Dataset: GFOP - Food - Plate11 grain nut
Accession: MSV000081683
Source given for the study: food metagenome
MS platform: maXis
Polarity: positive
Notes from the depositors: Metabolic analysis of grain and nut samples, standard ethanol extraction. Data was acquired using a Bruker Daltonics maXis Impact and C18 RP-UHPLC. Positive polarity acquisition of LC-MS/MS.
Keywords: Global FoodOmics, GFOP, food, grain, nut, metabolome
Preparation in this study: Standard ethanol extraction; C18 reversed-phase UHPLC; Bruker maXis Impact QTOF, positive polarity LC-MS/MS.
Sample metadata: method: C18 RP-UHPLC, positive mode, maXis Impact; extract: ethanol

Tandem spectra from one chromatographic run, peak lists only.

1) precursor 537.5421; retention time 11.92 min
(281.2984, 16)
(282.2822, 100)
(283.2860, 18)
(299.3094, 23)
(300.3112, 5)
(535.3326, 4)
(537.5458, 5)

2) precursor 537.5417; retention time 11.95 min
(281.2988, 15)
(282.2822, 100)
(283.2856, 20)
(284.2876, 2)
(299.3088, 22)
(300.3117, 4)
(537.5419, 3)

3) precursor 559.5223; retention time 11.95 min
(559.3192, 1)
(559.3851, 3)
(559.5237, 100)

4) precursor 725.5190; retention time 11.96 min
(148.9989, 100)
(167.0092, 12)
(495.2723, 9)
(551.3315, 8)
(552.3340, 7)
(575.5118, 11)
(577.5264, 25)
(578.5326, 8)
(597.4907, 29)
(598.4935, 17)
(599.5060, 37)
(600.5089, 20)
(601.5238, 10)
(603.5397, 17)
(607.3961, 11)
(625.5155, 10)
(663.4591, 7)
(664.4651, 9)
(685.4383, 34)
(686.4459, 10)
(723.5026, 40)
(725.5211, 59)

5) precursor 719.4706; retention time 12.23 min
(107.0874, 4)
(120.9683, 22)
(123.1192, 4)
(148.9976, 10)
(175.1488, 4)
(263.2381, 11)
(439.2289, 7)
(575.5037, 5)
(577.5177, 4)
(597.4926, 19)
(598.4991, 9)
(599.4265, 5)
(599.5087, 73)
(600.5146, 24)
(601.5214, 8)
(619.4726, 13)
(620.4822, 7)
(621.4905, 100)
(622.4955, 46)
(623.5016, 10)
(717.4598, 7)
(719.4694, 64)

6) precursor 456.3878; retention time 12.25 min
(148.0775, 1)
(187.0410, 1)
(190.0885, 19)
(191.0943, 5)
(192.1039, 1)
(453.4928, 2)
(456.3878, 100)

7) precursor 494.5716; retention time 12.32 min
(491.3019, 5)
(494.5699, 100)
